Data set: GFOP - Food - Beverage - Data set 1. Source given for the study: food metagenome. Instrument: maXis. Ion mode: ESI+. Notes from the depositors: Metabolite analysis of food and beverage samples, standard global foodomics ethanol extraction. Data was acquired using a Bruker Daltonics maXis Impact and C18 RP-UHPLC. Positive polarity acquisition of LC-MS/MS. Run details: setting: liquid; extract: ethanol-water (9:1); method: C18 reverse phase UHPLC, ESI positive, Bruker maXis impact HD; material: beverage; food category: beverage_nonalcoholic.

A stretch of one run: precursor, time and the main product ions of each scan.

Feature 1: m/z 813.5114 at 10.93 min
M/Z,Relative intensity
813.5079,100.0
795.4982,2.4
558.2726,4.2
557.2697,18.8
534.2803,2.6
533.2722,13.1
356.0722,3.2
355.0671,5.8
299.0627,3.4
239.0952,5.2
225.0457,1.9
221.0059,2.9
184.0722,3.6

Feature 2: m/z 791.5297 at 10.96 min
M/Z,Relative intensity
791.5260,100.0
615.4850,4.6
536.2838,4.5
535.2889,9.4
511.2888,7.4
337.2762,3.7
190.9006,3.0

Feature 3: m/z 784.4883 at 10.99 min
M/Z,Relative intensity
784.4869,100.0
742.4549,1.3
741.4427,2.0
505.2502,2.3
504.2469,6.7
482.2587,1.1
461.1998,1.8
440.2269,2.3
439.2253,7.9
325.2137,6.9
185.9914,6.3
167.9809,4.8

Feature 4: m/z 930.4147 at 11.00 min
M/Z,Relative intensity
785.4891,3.5
784.4783,5.3
765.5096,2.2
764.5068,7.8
763.5083,48.3
762.6351,1.7
762.5049,100.0
721.4667,2.8
720.4670,11.8
719.4609,23.5
639.5060,1.7
623.4842,1.8
622.4880,10.7
621.4818,25.9
601.5115,1.9
600.5045,3.6
599.5057,12.0
439.2181,3.2
182.0184,1.9
164.0093,38.3
145.9981,2.5
120.9691,3.5

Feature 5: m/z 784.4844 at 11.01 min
M/Z,Relative intensity
784.4864,100.0
742.4462,0.9
741.4403,1.8
505.2596,1.4
504.2473,9.9
482.2628,1.7
461.2112,1.0
440.2251,1.2
439.2237,8.3
439.1748,0.8
326.2147,0.8
325.2122,5.5
185.9916,3.7
167.9816,4.9
124.9390,1.1

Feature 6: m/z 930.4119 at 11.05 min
M/Z,Relative intensity
884.3930,2.2
785.4973,4.5
784.4789,4.2
765.5132,2.1
764.5064,10.7
763.5070,48.8
762.5040,100.0
721.4652,2.9
720.4648,12.3
719.4598,26.6
623.5013,2.4
622.4866,9.5
621.4858,33.1
601.5050,2.2
600.5067,4.1
599.5041,14.4
482.2650,2.4
439.2238,4.0
280.9090,2.3
164.0085,41.6
120.9673,10.7

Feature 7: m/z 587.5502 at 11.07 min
M/Z,Relative intensity
587.5485,100.0

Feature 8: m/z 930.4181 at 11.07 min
M/Z,Relative intensity
885.4095,2.6
884.4085,3.1
786.4987,2.7
784.4778,4.4
764.5103,10.9
763.5088,42.0
762.5035,100.0
720.4724,8.3
719.4597,24.9
623.4937,3.9
622.4874,9.8
621.4839,31.0
600.5055,4.3
599.5046,12.8
439.2303,3.5
165.0134,2.6
164.0098,37.5
120.9669,8.3

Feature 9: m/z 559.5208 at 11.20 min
M/Z,Relative intensity
559.5172,100.0

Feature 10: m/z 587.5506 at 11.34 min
M/Z,Relative intensity
587.5479,100.0

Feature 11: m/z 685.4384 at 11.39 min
M/Z,Relative intensity
685.4374,100.0
629.3755,10.9

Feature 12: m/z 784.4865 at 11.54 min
M/Z,Relative intensity
784.4883,100.0
742.4531,1.7
741.4357,1.4
640.4931,1.0
639.4946,1.1
614.4805,1.0
613.4842,2.2
505.2486,2.4
504.2487,8.8
482.2679,2.6
462.2073,1.0
461.2058,1.8
440.2293,3.0
439.2227,8.0
325.2122,6.0
185.9910,3.9
167.9811,7.2

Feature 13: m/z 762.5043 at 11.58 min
M/Z,Relative intensity
762.5033,74.3
760.4828,2.1
759.4764,5.0
721.4699,4.2
720.4656,19.2
719.4627,43.4
640.4987,3.7
639.4962,11.9
623.4897,6.7
622.4897,36.2
621.4858,84.0
601.5111,4.1
600.5078,20.9
599.5037,53.2
457.2327,5.5
440.2274,3.2
439.2244,13.9
263.2386,7.1
245.2262,2.5
182.0182,4.3
165.0120,3.3
164.0090,100.0
145.9971,6.0
138.9785,2.2
123.1171,2.7
120.9673,46.9
109.1005,1.9
95.0867,3.9

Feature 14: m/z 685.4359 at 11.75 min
M/Z,Relative intensity
685.4369,100.0

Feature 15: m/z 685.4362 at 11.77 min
M/Z,Relative intensity
685.4365,100.0

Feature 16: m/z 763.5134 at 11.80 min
M/Z,Relative intensity
763.5082,28.5
721.4741,4.7
720.4623,16.4
719.4617,40.4
640.4985,2.1
639.4991,6.0
623.4923,8.1
622.4893,30.0
621.4869,83.9
601.5131,4.0
600.5076,20.6
599.5043,61.2
458.2316,1.7
457.2345,3.5
440.2277,3.7
439.2208,11.5
263.2350,7.1
164.0091,100.0
146.0000,4.3
138.9765,1.9
137.1311,1.7
135.1177,2.0
123.1165,3.0
120.9668,40.9
109.1027,2.1
102.0750,4.7
101.0721,63.7
81.0712,2.0

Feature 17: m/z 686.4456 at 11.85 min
M/Z,Relative intensity
686.4468,100.0
671.1195,4.1
670.7827,2.7

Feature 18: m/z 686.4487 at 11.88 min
M/Z,Relative intensity
686.4473,100.0
684.4548,4.0
683.4207,4.1
671.4485,8.6
670.7858,5.9

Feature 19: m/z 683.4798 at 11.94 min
M/Z,Relative intensity
617.5040,10.1
616.4993,45.5
615.4945,100.0
559.5182,4.1
325.2130,3.1
90.9781,4.1

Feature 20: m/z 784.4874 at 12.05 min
M/Z,Relative intensity
784.4864,100.0
741.4517,1.4
616.4984,3.2
615.4983,5.6
505.2517,3.0
504.2486,6.7
440.2258,4.4
439.2228,8.8
325.2095,6.1
185.9917,4.5
167.9800,4.0

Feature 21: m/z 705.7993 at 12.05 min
M/Z,Relative intensity
705.7974,100.0
690.4779,6.9
690.1302,6.5
642.5098,7.7
641.5153,12.5

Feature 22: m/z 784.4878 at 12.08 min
M/Z,Relative intensity
784.4881,100.0
781.5898,2.4
641.5120,2.1
617.4974,2.0
616.4984,8.2
615.4949,27.6
505.2536,4.4
504.2453,11.3
461.2033,2.0
440.2331,2.3
439.2225,8.3
326.2150,2.2
325.2111,9.6
185.9912,2.3
167.9819,9.1

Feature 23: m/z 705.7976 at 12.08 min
M/Z,Relative intensity
705.8008,100.0
642.5128,19.0
641.5111,55.2

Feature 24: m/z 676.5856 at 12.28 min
M/Z,Relative intensity
676.5840,100.0

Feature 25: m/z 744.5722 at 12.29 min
M/Z,Relative intensity
741.4344,2.3
725.1436,1.8
699.5622,1.5
698.5693,2.5
678.5912,7.6
677.5890,44.7
676.5848,100.0
601.5149,5.7
600.5076,15.2
599.5056,4.9
135.1183,1.2

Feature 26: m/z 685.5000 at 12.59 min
M/Z,Relative intensity
619.5190,10.6
618.5151,33.9
617.5123,100.0
158.9642,5.4
90.9768,7.5

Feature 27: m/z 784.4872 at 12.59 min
M/Z,Relative intensity
784.4864,100.0
617.5153,7.5
504.2424,9.0
440.2288,3.2
439.2224,7.1
325.2125,12.5
226.9524,3.5
185.9911,6.6
167.9803,11.0

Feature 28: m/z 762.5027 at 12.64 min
M/Z,Relative intensity
762.5032,85.1
759.4741,11.6
721.4688,8.6
720.4657,17.4
719.4631,45.6
639.4915,3.9
623.4943,9.8
622.4872,35.3
621.4874,79.1
601.5148,5.7
600.5095,30.1
599.5045,60.0
457.2337,5.5
439.2230,8.7
263.2393,5.8
182.0193,4.3
165.0136,4.7
164.0097,100.0
145.9968,4.1
133.0984,3.5
120.9671,54.1
95.0879,3.4

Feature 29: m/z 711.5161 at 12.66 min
M/Z,Relative intensity
645.5335,10.1
644.5321,42.9
643.5289,100.0
574.4938,3.4
573.4930,9.3

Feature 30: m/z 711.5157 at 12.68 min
M/Z,Relative intensity
645.5344,12.9
644.5311,37.7
643.5274,100.0
573.4860,10.1
158.9664,2.9

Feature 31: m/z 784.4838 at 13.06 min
M/Z,Relative intensity
784.4869,100.0
782.4690,1.3
741.4482,1.7
505.2517,3.1
504.2480,9.9
482.2664,1.9
461.1980,1.9
440.2288,1.5
439.2233,8.2
437.2117,0.8
326.2109,3.0
325.2142,6.6
226.9514,1.0
185.9908,5.5
176.9959,1.2
167.9799,5.3

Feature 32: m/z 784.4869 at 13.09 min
M/Z,Relative intensity
784.4865,100.0
782.4712,1.4
742.4541,1.5
741.4432,1.7
597.4924,1.0
506.2612,0.6
505.2593,1.1
504.2470,7.1
502.2332,1.0
482.2660,1.4
462.2020,0.6
461.2014,1.3
440.2240,2.9
439.2213,7.3
326.2241,1.2
325.2113,6.4
185.9923,2.9
184.0721,0.6
167.9797,5.9
124.9377,0.7
